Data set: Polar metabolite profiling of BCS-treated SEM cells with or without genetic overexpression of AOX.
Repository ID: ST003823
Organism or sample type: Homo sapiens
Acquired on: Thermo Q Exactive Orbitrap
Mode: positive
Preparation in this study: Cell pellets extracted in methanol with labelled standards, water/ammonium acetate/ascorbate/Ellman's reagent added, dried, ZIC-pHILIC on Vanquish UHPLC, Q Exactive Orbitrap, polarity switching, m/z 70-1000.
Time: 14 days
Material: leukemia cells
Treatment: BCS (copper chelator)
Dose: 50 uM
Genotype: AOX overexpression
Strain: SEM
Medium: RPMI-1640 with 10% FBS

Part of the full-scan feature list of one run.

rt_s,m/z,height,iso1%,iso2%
179,184.096,5.0e4,-,-
179,162.102,4.6e4,-,-
179,420.017,4.4e4,-,-
179,218.138,3.9e4,-,-
180,134.081,6.6e4,-,-
180,166.104,6.3e4,-,-
180,254.107,5.0e4,-,-
180,283.189,4.7e4,-,-
182,158.117,5.4e5,10,-
182,83.060,5.2e5,-,-
182,146.980,4.0e5,-,-
182,180.065,6.8e4,-,-
182,235.912,5.7e4,-,-
182,225.123,3.8e4,-,-
184,248.077,3.1e5,-,-
184,355.061,1.9e5,24,-
184,475.072,1.5e5,-,-
184,233.914,6.2e4,-,-
184,103.955,6.2e4,-,-
184,718.531,3.9e4,-,-
185,200.055,2.1e5,-,-
185,271.092,1.5e5,-,-
185,90.055,9.4e4,-,-
185,144.065,6.6e4,-,-
185,80.049,5.2e4,-,-
185,109.101,4.8e4,-,-
185,434.332,4.4e4,-,-
185,186.221,4.3e4,-,-
187,761.983,1.4e5,33,-
187,504.886,7.9e4,-,-
187,218.080,7.3e4,-,-
188,104.070,4.8e5,-,-
188,232.117,2.1e5,-,-
188,235.059,7.6e4,-,-
188,169.133,6.4e4,-,-
188,537.019,6.1e4,-,-
188,204.086,5.4e4,-,-
188,112.039,4.9e4,-,-
190,167.092,1.7e5,-,-
190,120.065,1.3e5,-,-
190,166.086,1.0e5,-,-
190,216.050,9.1e4,-,-
190,141.065,9.0e4,-,-
190,242.222,6.1e4,-,-
190,182.081,3.9e4,-,-
190,344.115,3.8e4,-,-
191,170.092,1.6e5,-,-
191,253.081,7.3e4,-,-
191,188.091,6.6e4,-,-
191,173.092,5.6e4,-,-
191,139.123,5.5e4,-,-
191,123.040,4.6e4,-,-
191,214.107,4.0e4,-,-
193,626.007,9.3e4,-,-
193,125.096,8.5e4,-,-
193,142.061,6.0e4,-,-
193,399.062,6.0e4,-,-
193,693.985,5.9e4,-,-
193,135.080,5.8e4,-,-
193,200.091,5.6e4,-,-
193,304.083,4.2e4,-,-
194,142.122,3.5e5,-,-
194,136.087,2.3e5,-,-
194,246.169,1.9e5,-,-
194,156.065,1.7e5,-,-
194,124.112,1.6e5,-,-
194,286.127,6.4e4,-,-
194,192.086,6.2e4,-,-
194,147.080,4.1e4,-,-
194,158.081,4.0e4,-,-
196,498.878,5.8e5,19,24
196,188.128,4.1e5,-,-
196,247.166,2.8e5,19,-
196,594.039,2.4e5,-,-
196,313.102,2.2e5,-,-
196,455.176,1.3e5,-,-
196,942.811,1.0e5,57,44
196,97.076,1.0e5,-,-
196,263.095,9.1e4,-,-
196,631.023,7.6e4,-,-
196,472.913,6.9e4,-,-
196,270.115,5.1e4,-,-
196,297.106,5.1e4,-,-
196,96.044,4.6e4,-,-
196,227.211,4.4e4,-,-
196,110.060,4.2e4,-,-
196,172.060,4.1e4,-,-
197,243.111,1.3e5,-,-
197,250.093,1.2e5,-,-
197,926.816,7.5e4,-,-
197,187.071,7.4e4,-,-
197,148.096,7.1e4,-,-
199,662.016,1.4e5,-,-
199,154.086,8.1e4,-,-
199,290.122,6.1e4,-,-
199,684.194,4.0e4,-,-
200,325.101,1.3e5,-,-
200,595.042,8.6e4,-,-
200,270.154,7.3e4,-,-
200,281.139,5.8e4,-,-
200,164.066,5.4e4,-,-
202,240.086,3.6e5,17,-
202,484.898,2.5e5,-,-
202,97.652,8.2e4,-,-
202,448.230,7.1e4,-,-
202,124.075,6.9e4,-,-
202,239.175,5.8e4,-,-
202,283.078,4.2e4,-,-
203,203.175,1.5e5,-,-
203,900.851,1.3e5,38,-
203,253.127,1.2e5,-,-
203,469.905,1.2e5,-,-
203,147.076,1.1e5,-,-
203,906.889,9.8e4,-,-
203,253.112,8.5e4,-,-
203,185.055,6.2e4,-,-
203,140.070,5.4e4,-,-
203,84.044,5.2e4,-,-
203,174.148,5.1e4,-,-
203,663.019,4.7e4,-,-
203,293.195,4.6e4,-,-
203,173.164,4.0e4,-,-
204,270.315,3.7e5,20,-
204,327.046,8.9e4,-,-
204,238.089,4.0e4,-,-
204,227.127,3.9e4,-,-
204,206.138,3.8e4,-,-
206,894.843,2.5e5,40,-
206,289.084,1.5e5,-,-
206,272.060,8.1e4,-,-
206,343.003,6.2e4,-,-
206,243.054,6.0e4,-,-
206,294.053,6.0e4,-,-
206,326.104,4.9e4,-,-
206,193.001,4.4e4,-,-
206,207.158,4.3e4,-,-
207,599.054,3.1e5,22,-
207,912.840,2.9e5,37,19
207,483.906,2.7e5,-,-
207,347.143,1.8e5,-,-
207,329.096,1.4e5,-,-
207,139.086,1.3e5,-,-
207,97.652,1.1e5,-,-
207,209.101,9.1e4,-,-
207,502.242,8.9e4,-,-
207,533.442,6.4e4,-,-
207,100.039,6.4e4,-,-
207,191.127,6.4e4,-,-
207,123.091,6.1e4,-,-
207,461.205,5.9e4,-,-
207,187.107,5.8e4,-,-
207,185.100,5.6e4,-,-
207,153.065,5.4e4,-,-
207,253.179,4.9e4,-,-
207,100.063,4.5e4,-,-
207,244.153,3.8e4,-,-
209,905.887,2.4e5,-,-
209,136.061,2.2e5,-,-
209,532.013,1.9e5,30,-
209,137.070,1.2e5,-,-
209,529.014,9.2e4,-,-
209,368.423,6.5e4,-,-
209,548.009,6.5e4,-,-
209,454.923,6.4e4,-,-
209,125.107,6.1e4,-,-
209,206.066,4.8e4,-,-
209,230.174,4.7e4,-,-
210,523.954,2.7e5,22,-
210,201.086,2.4e5,-,-
210,896.841,1.1e5,-,-
210,270.102,8.6e4,-,-
210,178.159,7.9e4,-,-
210,383.215,6.7e4,-,-
210,528.909,5.8e4,-,-
210,159.076,5.7e4,-,-
210,134.081,5.7e4,-,-
210,482.403,5.6e4,-,-
210,85.028,5.3e4,-,-
210,293.174,3.8e4,-,-
212,139.050,1.1e5,-,-
212,269.210,1.0e5,-,-
212,907.884,8.5e4,-,-
212,271.044,7.0e4,-,-
212,354.334,6.5e4,-,-
212,288.070,6.4e4,-,-
212,470.898,6.2e4,-,-
212,557.990,6.0e4,-,-
212,116.070,6.0e4,-,-
212,311.184,5.7e4,-,-
212,204.122,5.2e4,-,-
212,559.994,5.0e4,-,-
212,537.166,4.9e4,-,-
212,87.044,4.8e4,-,-
212,256.226,4.8e4,-,-
212,312.125,4.7e4,-,-
212,73.028,4.1e4,-,-
212,758.211,4.0e4,-,-
213,306.080,1.1e5,-,-
213,393.063,1.1e5,-,-
213,86.060,9.8e4,-,-
213,169.060,9.5e4,-,-
213,279.057,8.1e4,-,-
213,121.039,6.5e4,-,-
213,186.089,6.4e4,-,-
213,185.082,6.4e4,-,-
213,97.101,5.9e4,-,-
213,168.084,5.8e4,-,-
213,256.154,5.3e4,-,-
213,129.043,4.9e4,-,-
213,273.071,4.6e4,-,-
215,152.070,4.4e5,-,-
215,104.070,3.3e5,-,-
215,315.087,1.4e5,-,-
215,241.059,1.2e5,-,-
215,134.060,9.1e4,-,-
215,184.111,8.2e4,-,-
215,126.055,7.2e4,-,-
215,284.039,6.3e4,-,-
215,169.097,5.7e4,-,-
215,202.071,5.6e4,-,-
215,531.406,5.1e4,-,-
215,158.081,5.1e4,-,-
215,121.076,4.8e4,-,-
215,363.170,3.9e4,-,-
216,127.086,3.8e5,-,-
216,444.377,1.4e5,-,-
216,235.007,9.9e4,-,-
216,427.102,8.4e4,-,-
216,157.060,6.8e4,-,-
216,128.107,5.6e4,-,-
216,744.548,4.8e4,-,-
218,302.049,3.4e5,-,-
218,359.107,1.7e5,-,-
218,146.117,1.5e5,-,-
218,269.045,1.1e5,-,-
218,174.204,4.9e4,-,-
218,202.143,4.4e4,-,-
218,384.293,4.2e4,-,-
219,381.018,2.6e5,-,-
219,480.947,1.5e5,-,-
219,131.033,1.3e5,-,-
219,150.054,1.1e5,-,-
219,194.084,8.0e4,-,-
219,95.060,7.4e4,-,-
219,481.940,6.8e4,-,-
221,846.894,4.9e5,44,36
221,213.086,3.0e5,-,-
221,168.065,2.3e5,-,-
221,385.047,1.2e5,-,-
221,182.065,9.4e4,-,-
221,442.910,6.9e4,-,-
221,164.055,6.4e4,-,-
221,151.111,5.6e4,-,-
221,533.993,5.3e4,-,-
221,174.112,3.9e4,-,-
221,157.133,3.9e4,-,-
222,111.055,2.3e5,-,-
222,242.283,7.6e4,-,-
222,297.241,5.8e4,-,-
222,175.144,5.3e4,-,-
222,222.112,4.5e4,-,-
222,524.095,4.1e4,-,-
224,270.060,3.0e5,-,-
224,195.076,1.5e5,-,-
224,229.081,6.2e4,-,-
224,334.075,5.9e4,-,-
224,230.247,5.6e4,-,-
224,279.092,5.0e4,-,-
224,145.072,4.7e4,-,-
224,165.065,4.6e4,-,-
224,227.211,4.2e4,-,-
224,235.153,4.0e4,-,-
225,214.090,2.2e5,-,-
225,272.112,8.7e4,-,-
225,450.971,7.4e4,-,-
225,365.204,5.4e4,-,-
225,227.102,4.2e4,-,-
227,449.979,1.4e5,-,-
227,422.975,9.2e4,-,-
227,377.143,6.6e4,-,-
227,394.350,5.8e4,-,-
227,174.075,3.9e4,-,-
228,446.026,1.1e5,-,-
228,171.076,8.0e4,-,-
228,509.921,7.6e4,-,-
228,457.301,5.5e4,-,-
228,506.254,4.8e4,-,-
228,204.086,4.8e4,-,-
228,611.178,4.6e4,-,-
228,294.205,4.2e4,-,-
228,197.153,3.9e4,-,-
229,143.081,2.7e5,-,-
229,157.071,1.1e5,-,-
229,229.063,4.5e4,-,-
229,304.247,4.1e4,-,-
231,487.003,3.3e5,24,-
231,215.066,2.3e5,-,-
231,474.007,2.1e5,23,-
231,226.074,1.4e5,-,-
231,111.493,1.3e5,-,-
231,154.044,1.3e5,-,-
231,721.500,1.2e5,-,-
231,446.225,1.2e5,-,-
231,445.718,8.6e4,-,-
231,276.070,6.7e4,-,-
231,271.063,6.4e4,-,-
231,253.179,4.8e4,-,-
231,186.148,4.7e4,-,-
231,388.252,4.7e4,-,-
231,459.973,4.4e4,-,-
231,119.085,4.3e4,-,-
231,207.158,4.3e4,-,-
232,181.016,1.5e5,-,-
232,186.075,8.0e4,-,-
234,211.071,5.1e4,-,-
234,430.946,4.6e4,-,-
235,870.937,5.8e4,-,-
235,185.164,5.4e4,-,-
235,502.241,4.5e4,-,-
235,248.169,4.4e4,-,-
237,445.734,7.4e4,-,-
237,253.154,4.2e4,-,-
238,175.082,3.9e5,-,-
238,230.065,2.6e5,-,-
238,331.145,1.3e5,-,-
238,445.723,1.0e5,-,-
238,648.457,6.2e4,-,-
238,154.049,4.8e4,-,-
241,150.112,1.6e5,-,-
241,140.107,1.0e5,-,-
241,197.128,5.7e4,-,-
241,461.205,4.7e4,-,-
241,173.055,4.5e4,-,-
241,133.086,4.4e4,-,-
243,428.949,2.1e5,-,-
243,155.045,8.7e4,-,-
243,103.050,8.4e4,-,-
243,115.050,7.7e4,-,-
243,445.915,7.0e4,-,-
243,281.138,5.0e4,-,-
243,212.055,5.0e4,-,-
243,400.253,4.8e4,-,-
243,290.961,4.6e4,-,-
243,196.060,4.3e4,-,-
243,327.076,4.2e4,-,-
243,174.112,4.0e4,-,-
244,491.981,2.9e5,-,-
244,289.054,1.2e5,-,-
244,151.086,8.0e4,-,-
244,81.044,6.1e4,-,-
244,115.075,4.8e4,-,-
244,280.161,4.6e4,-,-
244,267.195,4.3e4,-,-
244,265.062,4.2e4,-,-
244,283.078,4.2e4,-,-
244,343.294,3.9e4,-,-
246,446.008,4.2e5,-,-
246,445.934,2.0e5,-,-
246,173.063,5.7e4,-,-
246,155.070,4.2e4,-,-
247,396.958,9.8e4,-,-
247,179.063,4.1e4,-,-
247,326.251,3.9e4,-,-
249,449.966,3.8e5,24,-
249,157.097,9.8e4,-,-
249,161.066,4.7e4,-,-
249,112.075,4.4e4,-,-
249,759.213,4.2e4,-,-
249,139.086,4.0e4,-,-
249,186.112,3.8e4,-,-
250,112.039,6.9e4,-,-
250,191.067,5.5e4,-,-
250,384.292,5.0e4,-,-
250,459.972,4.4e4,-,-
250,413.778,4.3e4,-,-
250,186.148,4.1e4,-,-
251,445.925,1.0e5,-,-
251,446.035,7.9e4,-,-
251,502.003,5.5e4,-,-
251,90.547,5.2e4,-,-
251,212.954,4.6e4,-,-
251,188.128,3.9e4,-,-
253,74.060,2.0e5,-,-
253,446.230,7.2e4,-,-
253,436.931,5.5e4,-,-
253,90.108,4.4e4,-,-
253,144.174,4.1e4,-,-
254,162.076,4.9e4,-,-
254,297.240,4.4e4,-,-
254,871.934,4.2e4,-,-
256,259.080,1.3e5,-,-
256,843.937,9.0e4,-,-
256,114.055,7.6e4,-,-
256,482.402,5.9e4,-,-
256,434.331,4.8e4,-,-
256,421.321,4.0e4,-,-
257,158.190,1.7e5,-,-
257,258.073,7.2e4,-,-
257,432.276,4.8e4,-,-
257,291.252,4.0e4,-,-
